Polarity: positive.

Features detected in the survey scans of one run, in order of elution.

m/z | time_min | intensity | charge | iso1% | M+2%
833.7634 | 14.95 | 6.1e4 | 1 | 66 | -
515.5218 | 14.95 | 3.9e4 | 1 | 51 | -
533.5320 | 14.95 | 2.8e4 | - | - | -
548.5158 | 14.95 | 2.4e4 | - | - | -
713.7189 | 14.95 | 2.4e4 | - | - | -
868.8094 | 14.95 | 2.3e4 | - | - | -
425.4015 | 14.98 | 1.7e5 | 1 | 30 | -
675.7052 | 14.98 | 1.6e5 | 1 | 51 | -
719.6951 | 14.98 | 9.2e4 | 1 | 56 | 27
549.5273 | 14.98 | 7.6e4 | - | - | -
551.5404 | 14.98 | 7.0e4 | - | - | -
703.7005 | 14.98 | 6.1e4 | 1 | 63 | -
449.2689 | 14.98 | 5.4e4 | - | - | -
891.8139 | 14.98 | 5.3e4 | 1 | 58 | -
633.6567 | 14.98 | 3.1e4 | 1 | 61 | -
717.6774 | 14.98 | 3.1e4 | - | - | -
872.7752 | 15.01 | 1.1e5 | 1 | 67 | -
924.7493 | 15.01 | 3.5e4 | 1 | 74 | -
699.7046 | 15.01 | 3.4e4 | - | - | -
776.7878 | 15.01 | 3.3e4 | - | - | -
820.8180 | 15.01 | 3.0e4 | 1 | 75 | -
1025.8941 | 15.01 | 3.0e4 | - | - | -
792.7667 | 15.01 | 2.8e4 | - | - | -
700.7140 | 15.01 | 2.5e4 | - | - | -
855.7497 | 15.01 | 2.5e4 | - | - | -
697.5975 | 15.01 | 2.4e4 | - | - | -
823.7949 | 15.04 | 1.1e5 | 1 | 62 | 37
898.7920 | 15.04 | 1.1e5 | 1 | 70 | 34
829.8403 | 15.04 | 8.3e4 | 1 | 70 | -
733.7477 | 15.04 | 8.2e4 | - | - | -
750.7739 | 15.04 | 6.1e4 | 1 | 56 | 59
727.7018 | 15.04 | 3.4e4 | - | - | -
841.8033 | 15.04 | 3.3e4 | - | - | -
281.2490 | 15.04 | 2.8e4 | - | - | -
881.7661 | 15.04 | 2.5e4 | - | - | -
437.3471 | 15.04 | 2.4e4 | - | - | -
536.5144 | 15.06 | 9.8e4 | - | - | -
836.7657 | 15.06 | 5.1e4 | - | - | -
381.3537 | 15.06 | 4.9e4 | - | - | -
877.8054 | 15.06 | 4.9e4 | 1 | 80 | -
1036.8789 | 15.06 | 3.8e4 | - | - | -
759.7642 | 15.06 | 3.2e4 | - | - | -
883.8478 | 15.06 | 2.6e4 | 1 | 82 | -
811.7944 | 15.09 | 1.9e5 | 1 | 63 | 29
785.7808 | 15.09 | 1.2e5 | 1 | 59 | 32
473.4381 | 15.09 | 1.2e5 | 1 | 36 | -
603.6108 | 15.09 | 6.7e4 | 1 | 53 | -
507.4939 | 15.09 | 4.7e4 | - | - | -
846.8377 | 15.09 | 3.6e4 | 1 | 71 | -
793.7833 | 15.09 | 3.0e4 | - | - | -
859.5150 | 15.09 | 2.9e4 | - | - | -
841.5040 | 15.09 | 2.7e4 | - | - | -
934.8713 | 15.09 | 2.6e4 | - | - | -
1035.9202 | 15.09 | 2.6e4 | - | - | -
529.2357 | 15.09 | 2.5e4 | - | - | -
852.8041 | 15.09 | 2.5e4 | - | - | -
763.6647 | 15.09 | 2.5e4 | - | - | -
1057.9401 | 15.09 | 2.5e4 | 1 | 92 | -
1032.9266 | 15.09 | 2.3e4 | - | - | -
796.7962 | 15.12 | 1.2e5 | - | - | -
721.7457 | 15.12 | 8.9e4 | - | - | -
506.4971 | 15.12 | 7.4e4 | - | - | -
525.5103 | 15.12 | 6.6e4 | - | - | -
871.8517 | 15.12 | 4.1e4 | - | - | -
349.2759 | 15.12 | 4.0e4 | - | - | -
589.5577 | 15.12 | 3.5e4 | - | - | -
850.8129 | 15.12 | 3.5e4 | - | - | -
833.7432 | 15.12 | 3.4e4 | - | - | -
766.7356 | 15.12 | 3.2e4 | - | - | -
849.8102 | 15.12 | 3.1e4 | - | - | -
829.7479 | 15.12 | 2.3e4 | - | - | -
523.4751 | 15.15 | 1.6e5 | - | - | -
749.7282 | 15.15 | 8.2e4 | - | - | -
828.8031 | 15.15 | 7.9e4 | - | - | -
647.6736 | 15.15 | 6.4e4 | 1 | 52 | -
569.5437 | 15.15 | 4.7e4 | - | - | -
834.7570 | 15.15 | 4.6e4 | - | - | -
415.3960 | 15.15 | 3.7e4 | - | - | -
906.8421 | 15.15 | 2.8e4 | - | - | -
1070.9545 | 15.15 | 2.7e4 | - | - | -
1069.9429 | 15.15 | 2.4e4 | - | - | -
1222.0633 | 15.15 | 2.3e4 | 1 | 90 | -
825.6786 | 15.18 | 1.3e5 | 1 | 56 | 21
790.8054 | 15.18 | 9.4e4 | 1 | 64 | 22
584.5271 | 15.18 | 7.9e4 | 1 | 47 | -
824.6721 | 15.18 | 7.9e4 | - | - | -
834.8312 | 15.18 | 6.9e4 | 1 | 59 | -
605.4604 | 15.18 | 3.8e4 | - | - | -
716.7091 | 15.18 | 3.7e4 | - | - | -
733.7114 | 15.18 | 3.3e4 | - | - | -
701.7203 | 15.18 | 3.1e4 | 1 | 54 | -
689.7179 | 15.18 | 3.0e4 | - | - | -
918.8665 | 15.18 | 2.6e4 | - | - | -
409.3124 | 15.18 | 2.6e4 | - | - | -
1109.9715 | 15.18 | 2.4e4 | - | - | -
899.8714 | 15.18 | 2.3e4 | - | - | -
747.7630 | 15.21 | 1.5e5 | 1 | 71 | 24
563.5413 | 15.21 | 1.0e5 | 1 | 40 | -
764.7892 | 15.21 | 9.7e4 | 1 | 53 | -
580.5407 | 15.21 | 8.7e4 | 1 | 25 | -
823.8297 | 15.21 | 5.5e4 | - | - | -
550.5297 | 15.21 | 3.7e4 | - | - | -
632.6740 | 15.21 | 3.6e4 | - | - | -
675.6117 | 15.21 | 3.3e4 | - | - | -
1021.9337 | 15.21 | 2.6e4 | - | - | -
935.8697 | 15.21 | 2.4e4 | - | - | -
736.6642 | 15.21 | 2.3e4 | - | - | -
773.7797 | 15.23 | 1.3e5 | 1 | 59 | 31
722.7452 | 15.23 | 1.2e5 | 1 | 46 | -
371.3659 | 15.23 | 5.6e4 | - | - | -
735.7506 | 15.23 | 4.8e4 | - | - | -
565.4282 | 15.23 | 3.8e4 | - | - | -
816.8183 | 15.23 | 3.7e4 | - | - | -
439.3596 | 15.23 | 3.5e4 | - | - | -
781.7529 | 15.23 | 3.4e4 | - | - | -
837.8097 | 15.23 | 3.0e4 | - | - | -
838.8082 | 15.23 | 2.6e4 | - | - | -
917.8581 | 15.23 | 2.6e4 | - | - | -
297.2528 | 15.23 | 2.6e4 | - | - | -
933.8381 | 15.23 | 2.5e4 | - | - | -
1041.9089 | 15.23 | 2.4e4 | - | - | -
370.3571 | 15.26 | 1.9e5 | - | - | -
817.8090 | 15.26 | 7.2e4 | 1 | 57 | 37
191.1803 | 15.26 | 6.5e4 | - | - | -
849.7784 | 15.26 | 6.4e4 | - | - | -
784.7952 | 15.26 | 5.4e4 | - | - | -
327.2928 | 15.26 | 4.8e4 | - | - | -
848.7740 | 15.26 | 4.6e4 | - | - | -
808.8092 | 15.26 | 4.6e4 | 1 | 65 | -
831.7260 | 15.26 | 3.2e4 | - | - | -
721.7107 | 15.26 | 3.2e4 | - | - | -
869.8453 | 15.26 | 2.3e4 | - | - | -
487.4903 | 15.26 | 2.3e4 | - | - | -
843.8215 | 15.29 | 1.9e5 | 1 | 63 | 28
885.8681 | 15.29 | 1.1e5 | 1 | 72 | -
874.7910 | 15.29 | 1.0e5 | 1 | 67 | 26
357.3019 | 15.29 | 1.0e5 | - | - | -
859.8526 | 15.29 | 7.4e4 | 1 | 78 | -
697.6900 | 15.29 | 6.4e4 | 1 | 56 | -
729.7166 | 15.29 | 6.0e4 | 1 | 63 | -
385.3342 | 15.29 | 5.8e4 | - | - | -
1084.7249 | 15.29 | 5.7e4 | 1 | 60 | -
860.5108 | 15.29 | 5.2e4 | 3 | 110 | -
879.8083 | 15.29 | 5.1e4 | 1 | 59 | -
896.8352 | 15.29 | 4.6e4 | 1 | 82 | -
865.8029 | 15.29 | 4.5e4 | - | - | -
718.7230 | 15.29 | 4.2e4 | - | - | -
758.7777 | 15.29 | 4.0e4 | - | - | -
829.7123 | 15.29 | 3.6e4 | - | - | -
839.6051 | 15.29 | 3.0e4 | 2 | 91 | -
898.8666 | 15.29 | 2.7e4 | - | - | -
861.5137 | 15.29 | 2.6e4 | - | - | -
876.8368 | 15.29 | 2.5e4 | 1 | 76 | -
435.4586 | 15.32 | 1.2e5 | 1 | 34 | -
901.8016 | 15.32 | 8.2e4 | 1 | 54 | 24
905.8430 | 15.32 | 3.8e4 | - | - | -
556.5334 | 15.32 | 3.0e4 | 1 | 55 | -
780.7551 | 15.35 | 7.0e4 | - | - | -
900.8067 | 15.35 | 6.7e4 | - | - | -
661.6873 | 15.35 | 3.3e4 | 1 | 67 | -
920.8627 | 15.35 | 3.2e4 | - | - | -
980.9440 | 15.35 | 3.2e4 | 1 | 75 | -
1024.9693 | 15.35 | 3.0e4 | 1 | 80 | 71
781.7827 | 15.35 | 2.9e4 | 1 | 60 | -
745.7480 | 15.37 | 6.5e4 | - | - | -
870.7174 | 15.37 | 5.9e4 | 1 | 71 | -
283.2645 | 15.37 | 4.3e4 | - | - | -
265.2541 | 15.37 | 4.2e4 | - | - | -
950.9145 | 15.37 | 2.8e4 | 1 | 79 | -
177.1644 | 15.37 | 2.8e4 | - | - | -
1053.9388 | 15.37 | 2.6e4 | 1 | 81 | -
804.8182 | 15.37 | 2.4e4 | - | - | -
1038.8885 | 15.40 | 1.8e5 | 1 | 71 | 29
857.8707 | 15.40 | 6.3e4 | 1 | 47 | -
846.6119 | 15.40 | 3.1e4 | 2 | 92 | -
245.2277 | 15.40 | 2.5e4 | - | - | -
231.2119 | 15.40 | 2.4e4 | - | - | -
205.1960 | 15.40 | 2.4e4 | - | - | -
727.7386 | 15.40 | 2.3e4 | - | - | -
761.7780 | 15.43 | 8.6e4 | - | - | -
851.8246 | 15.43 | 3.9e4 | - | - | -
1085.9681 | 15.43 | 2.7e4 | 1 | 98 | -
798.8106 | 15.46 | 1.6e5 | - | - | -
735.7341 | 15.46 | 8.8e4 | - | - | -
794.7717 | 15.46 | 3.6e4 | 1 | 62 | -
1098.7408 | 15.46 | 3.1e4 | 1 | 65 | -
773.7424 | 15.46 | 2.7e4 | 1 | 77 | -
874.5258 | 15.46 | 2.7e4 | 3 | 113 | -
902.8555 | 15.46 | 2.6e4 | - | - | -
881.8400 | 15.46 | 2.5e4 | - | - | -
1045.9841 | 15.46 | 2.4e4 | - | - | -
839.8270 | 15.49 | 1.2e5 | 1 | 67 | 27
813.8123 | 15.49 | 7.6e4 | 1 | 63 | 38
791.6955 | 15.49 | 4.8e4 | 1 | 62 | -
565.5561 | 15.49 | 3.9e4 | - | - | -
787.7923 | 15.49 | 3.9e4 | - | - | -
831.8269 | 15.49 | 3.3e4 | - | - | -
899.8840 | 15.49 | 3.3e4 | - | - | -
903.8588 | 15.49 | 2.4e4 | - | - | -
772.7926 | 15.51 | 6.1e4 | - | - | -
